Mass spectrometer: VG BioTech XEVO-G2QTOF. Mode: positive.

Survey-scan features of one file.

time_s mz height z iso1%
306 568.239 6.7e2 - -
306 624.299 6.5e2 - -
306 221.189 8.5e2 - -
306 568.231 8.1e2 - -
306 740.351 7.1e2 - -
306 726.381 1.6e3 1 24
306 592.292 8.7e2 - -
306 739.356 1.6e3 - -
306 574.286 6.9e2 - -
307 457.301 7.3e2 - -
307 195.139 7.2e2 - -
307 219.175 1.1e3 - -
307 753.329 1.3e3 - -
307 737.335 7.8e2 - -
307 583.218 6.5e2 - -
308 365.143 7.2e2 1 32
308 725.371 1.0e3 - -
308 424.296 1.1e3 - -
308 365.134 7.2e2 - -
308 273.221 8.0e2 - -
308 698.414 7.8e2 - -
308 421.272 1.9e3 - -
308 501.325 1.0e3 1 33
309 255.212 1.5e3 - -
309 800.409 7.8e2 - -
309 723.362 7.7e2 - -
309 783.367 6.5e2 - -
309 424.293 1.7e3 - -
309 592.296 7.5e2 - -
309 706.353 7.4e2 - -
309 421.276 1.9e3 1 24
309 567.223 1.2e3 - -
309 187.097 8.9e2 - -
309 501.317 7.5e2 - -
309 425.305 1.5e3 - -
309 127.040 6.7e2 - -
309 253.197 6.6e2 - -
309 705.348 2.0e3 - -
309 687.336 8.5e2 - -
309 203.179 8.3e2 - -
309 442.303 1.7e3 1 35
309 517.317 1.2e3 - -
309 201.163 7.6e2 - -
309 723.350 6.2e2 - -
309 458.299 1.5e3 - -
310 765.360 7.9e2 - -
310 691.372 6.8e2 - -
310 421.276 1.5e3 - -
310 706.348 8.0e2 - -
310 365.143 7.6e2 - -
310 1024.301 6.4e2 - -
310 421.271 1.3e3 - -
310 405.270 7.1e2 - -
311 567.231 1.1e3 - -
311 201.165 8.6e2 - -
311 219.174 6.8e2 - -
311 569.243 6.4e2 - -
311 469.247 7.4e2 - -
311 111.021 1.0e3 - -
311 1364.063 1.0e3 - -
311 149.134 8.2e2 - -
311 535.231 7.2e2 - -
311 1024.530 1.6e3 - -
311 1024.787 9.9e2 - -
311 405.283 7.0e2 - -
311 574.271 6.8e2 - -
311 567.226 1.4e3 - -
311 158.962 9.1e2 - -
311 254.155 8.1e2 - -
312 1364.044 1.7e3 - -
313 467.243 1.2e3 - -
313 449.230 1.0e3 - -
313 787.308 7.8e2 - -
314 522.306 7.1e2 - -
314 464.250 1.1e3 - -
314 595.256 8.5e2 - -
314 753.323 6.8e2 1 65
314 1024.546 8.0e2 - -
314 267.158 7.5e2 - -
314 1175.618 6.8e2 - -
314 485.178 1.3e3 - -
314 470.260 8.3e2 1 47
314 425.197 6.9e2 - -
314 1105.356 8.0e2 - -
314 1057.499 7.9e2 - -
314 609.798 1.0e3 - -
314 135.118 2.0e3 1 14
314 433.237 8.6e2 - -
314 543.240 7.2e2 1 39
314 920.397 6.8e2 1 60
314 593.282 2.1e3 - -
314 1214.050 1.1e3 2 85
314 470.267 9.4e2 - -
314 911.926 8.8e2 2 105
314 405.194 7.0e2 - -
314 606.275 6.7e2 - -
314 1286.641 6.6e2 1 97
314 868.420 6.5e2 - -
315 1364.394 1.1e3 - -
315 286.639 8.0e2 - -
315 1105.098 2.1e3 - -
315 107.086 9.1e2 - -
315 1057.513 1.2e3 - -
315 1104.095 1.5e3 - -
315 912.422 8.3e2 2 92
315 404.190 2.4e3 - -
315 1115.555 1.2e3 1 31
315 753.328 7.4e2 1 31
315 609.229 6.5e2 - -
315 1204.535 2.0e3 1 86
315 488.270 8.1e2 - -
315 1094.534 7.9e2 1 72
315 646.244 6.9e2 - -
315 467.230 6.5e2 - -
315 425.204 1.3e3 - -
315 277.633 1.1e3 - -
315 1214.038 1.0e3 - -
315 284.174 1.0e3 - -
315 1193.541 7.6e2 - -
315 1204.041 1.8e3 2 142
316 1192.516 2.3e3 1 59
316 543.225 1.5e3 - -
316 286.638 7.1e2 - -
316 1212.037 1.4e3 2 131
316 1092.517 1.1e3 - -
316 900.396 1.0e3 2 93
316 1128.539 9.0e2 1 64
316 381.139 1.2e3 - -
316 1193.506 1.0e3 - -
316 1076.541 6.3e2 1 53
316 908.401 1.1e3 2 79
316 531.208 9.6e2 - -
316 550.326 9.3e2 - -
316 569.229 8.8e2 - -
316 488.265 8.6e2 - -
316 1193.535 8.0e2 - -
316 1186.467 6.3e2 - -
316 1129.561 9.5e2 - -
316 483.224 2.0e3 - -
316 1089.499 1.0e3 1 58
316 1190.502 8.1e2 - -
317 470.259 9.6e2 - -
317 569.237 8.2e2 - -
317 1200.513 7.8e2 2 105
317 265.160 1.7e3 - -
317 531.204 1.1e3 - -
317 1209.001 8.9e2 1 51
317 549.211 1.4e3 - -
317 1210.525 1.1e3 - -
317 1128.557 1.1e3 - -
317 415.230 1.0e3 - -
317 569.220 7.4e2 1 25
317 344.145 6.8e2 - -
317 381.136 1.4e3 1 18
317 1185.426 9.7e2 - -
317 143.107 7.3e2 - -
317 1190.514 6.6e2 1 96
317 568.231 2.3e3 - -
317 1051.496 7.6e2 - -
317 433.237 1.8e3 1 34
317 1051.471 1.7e3 1 60
317 971.517 8.0e2 - -
317 1053.483 1.6e3 - -
317 1087.487 1.5e3 - -
317 1121.506 1.4e3 - -
317 415.226 1.2e3 - -
317 549.215 1.8e3 - -
317 486.257 1.2e3 - -
317 1190.493 6.5e2 - -
318 299.163 1.3e3 - -
318 1106.515 1.2e3 1 38
318 586.228 1.2e3 - -
318 281.154 9.8e2 1 21
318 531.202 9.7e2 - -
318 398.137 6.5e2 - -
318 1088.492 7.6e2 - -
318 1167.441 1.0e3 - -
318 379.121 9.6e2 - -
318 1052.461 7.9e2 - -
318 1085.449 6.6e2 - -
318 1068.455 6.5e2 - -
318 971.535 7.8e2 - -
318 171.091 6.8e2 - -
318 503.265 1.7e3 1 38
318 1183.450 1.1e3 - -
318 618.260 7.5e2 - -
318 776.351 6.5e2 - -
318 1165.434 1.8e3 - -
318 299.166 1.7e3 - -
318 937.496 9.7e2 - -
318 592.275 7.6e2 - -
318 450.239 7.2e2 - -
318 1121.497 2.2e3 - -
318 431.222 7.3e2 - -
318 1033.469 6.6e2 1 65
318 1167.457 9.5e2 - -
318 1085.479 1.7e3 1 63
318 1071.466 6.5e2 1 51
318 1051.497 6.4e2 1 61
319 1122.501 1.4e3 1 47
319 433.243 8.7e2 - -
319 185.083 6.4e2 - -
319 1067.465 1.4e3 1 70
319 1085.446 7.5e2 - -
319 609.276 7.1e2 - -
319 549.225 6.7e2 - -
319 1089.505 6.8e2 - -
319 1203.449 2.3e3 - -
319 1086.498 9.3e2 - -
320 796.366 7.4e2 - -
320 1187.495 7.1e2 - -
320 1104.463 1.6e3 - -
320 1323.852 6.7e2 3 135
320 435.255 7.9e2 - -
320 1324.850 7.8e2 - -
320 431.214 7.1e2 - -
320 489.281 8.0e2 - -
320 569.242 6.3e2 - -
320 1105.494 1.9e3 - -
320 185.083 9.8e2 - -
320 1006.518 7.1e2 - -
320 285.185 6.3e2 - -
320 489.290 8.5e2 1 37
320 187.098 8.3e2 - -
320 1383.606 7.0e2 - -
320 586.220 6.8e2 - -
321 139.076 1.1e3 - -
321 1202.480 1.1e3 - -
321 453.263 1.0e3 - -
321 1324.503 8.0e2 1 30
321 440.288 1.7e3 1 27
321 422.280 7.8e2 - -
321 720.318 9.8e2 - -
321 1005.521 1.6e3 1 48
321 185.080 1.1e3 - -
321 548.324 6.3e2 - -
321 705.351 9.6e2 - -
321 533.216 7.8e2 - -
321 687.340 1.1e3 1 44
321 441.298 8.5e2 - -
321 609.296 8.1e2 - -
321 452.242 6.6e2 - -
321 471.273 1.4e3 - -
321 470.254 7.6e2 - -
321 453.256 6.6e2 - -
322 441.284 6.5e2 - -
322 550.327 7.1e2 - -
322 740.349 1.2e3 - -
322 204.183 7.4e2 - -
322 1201.439 7.3e2 - -
322 433.228 1.1e3 - -
322 549.211 1.0e3 - -
322 470.250 9.2e2 - -
322 222.194 8.6e2 - -
322 552.244 7.7e2 - -
322 342.154 7.3e2 2 32
322 585.234 1.5e3 - -
322 1203.448 1.7e3 - -
322 740.322 6.9e2 - -
323 219.176 9.0e2 1 16
323 299.167 8.5e2 - -
323 1185.442 6.2e2 - -
323 201.166 1.2e3 - -
323 1069.472 9.8e2 - -
323 1147.414 7.7e2 - -
323 719.313 1.3e3 1 57
323 1205.455 1.0e3 - -
323 413.210 8.3e2 - -
323 1129.402 7.1e2 - -
323 1051.467 6.9e2 - -
323 413.215 1.4e3 1 27
323 1148.424 8.5e2 - -
323 550.207 8.2e2 - -
323 1049.457 2.2e3 1 55
323 483.222 1.5e3 - -
323 567.211 9.6e2 - -
323 124.084 6.4e2 - -
323 1069.453 6.3e2 1 54
324 1192.450 7.3e2 - -
324 1314.590 1.0e3 1 31
324 1167.455 1.0e3 - -
324 1088.484 7.4e2 - -
324 171.090 6.4e2 - -
324 1104.464 1.2e3 - -
324 1069.485 9.4e2 1 36
324 503.211 8.2e2 1 26
324 1233.599 6.7e2 - -
324 451.246 1.4e3 - -
324 1147.431 1.3e3 - -
324 231.051 6.6e2 - -
324 1106.480 6.4e2 - -
324 1192.968 7.8e2 1 45
324 1006.528 7.0e2 - -
324 1201.944 6.4e2 - -
324 235.171 8.4e2 - -
324 805.346 7.2e2 - -
324 1233.620 1.3e3 - -
324 1041.538 1.1e3 - -
324 590.282 1.3e3 - -
324 1234.641 6.9e2 - -
325 1313.576 1.9e3 - -
325 483.228 1.5e3 - -
325 1331.574 1.0e3 - -
325 1083.529 8.6e2 - -
325 987.501 6.4e2 - -
325 1205.462 1.9e3 - -
325 455.267 1.2e3 - -
325 1120.540 1.1e3 - -
325 425.290 8.0e2 - -
325 171.094 8.0e2 - -
325 1050.479 7.4e2 - -
325 253.194 7.0e2 - -
325 406.285 7.0e2 - -
325 710.376 6.5e2 - -
325 784.413 1.4e3 1 42
325 459.311 1.1e3 1 24
325 590.275 1.1e3 - -
325 671.348 9.7e2 - -
325 255.212 1.9e3 1 25
325 1124.522 1.2e3 - -
325 1234.617 8.2e2 - -
325 1193.456 7.8e2 - -
325 273.222 7.8e2 - -
325 127.040 6.3e2 - -
325 770.396 1.2e3 - -
325 1251.604 1.1e3 - -
325 1331.586 1.1e3 1 61
325 1332.579 1.1e3 1 56
325 1352.597 1.5e3 - -
325 1272.649 1.1e3 - -
325 1042.551 8.4e2 - -
325 1071.505 7.4e2 - -
325 530.195 7.0e2 - -
325 519.338 6.6e2 - -
325 690.358 1.8e3 1 28
325 1252.635 1.7e3 - -
325 1120.559 1.5e3 - -
325 1371.647 8.2e2 - -
325 1186.466 1.1e3 - -
325 437.252 7.5e2 - -
325 1234.630 7.0e2 - -
326 1101.553 1.2e3 1 62
326 151.076 1.1e3 - -
326 1290.672 1.0e3 - -
326 1006.515 9.9e2 - -
326 406.286 8.2e2 - -
326 1253.662 7.7e2 - -
326 1336.640 7.3e2 - -
326 425.301 1.6e3 - -
326 671.340 1.2e3 1 48
326 1071.490 1.0e3 - -
326 406.277 7.9e2 - -
326 1119.555 2.0e3 - -
326 171.097 1.0e3 - -
326 1493.067 7.9e2 - -
326 398.135 6.8e2 - -
326 451.253 6.5e2 - -
326 1206.461 6.4e2 - -
326 1251.636 2.2e3 - -
326 1332.598 8.8e2 - -
326 187.098 8.7e2 - -
326 987.521 8.3e2 - -
326 143.071 7.6e2 - -
326 1335.615 1.3e3 1 62
326 1152.972 1.2e3 - -
326 586.227 1.9e3 - -
326 469.249 1.3e3 - -
326 435.254 8.8e2 1 30
326 590.284 7.4e2 - -
326 1183.945 7.4e2 1 48
326 1088.488 6.6e2 - -
326 737.320 1.1e3 - -
326 1106.508 9.0e2 1 54
326 1152.478 8.1e2 - -
326 253.199 7.3e2 - -
327 1023.529 1.8e3 - -
327 453.267 9.9e2 - -
327 1168.437 8.7e2 1 95
327 1161.978 8.3e2 - -
327 453.260 9.1e2 - -
327 283.169 7.4e2 - -
327 409.173 6.4e2 - -
327 533.223 1.7e3 1 32
327 1493.562 1.1e3 1 47
327 1193.974 8.1e2 - -
327 365.144 6.8e2 - -
327 1202.959 1.2e3 - -
327 425.309 1.2e3 - -
327 124.085 1.1e3 - -
327 567.219 1.0e3 - -
327 1069.470 9.4e2 - -
327 551.234 9.2e2 - -
327 690.370 7.5e2 - -
327 533.220 1.4e3 1 39
327 1024.528 1.0e3 - -
327 1119.526 6.3e2 - -
327 1462.588 1.0e3 - -
327 935.408 8.2e2 1 43
327 1371.645 7.0e2 1 49
327 987.501 8.6e2 - -
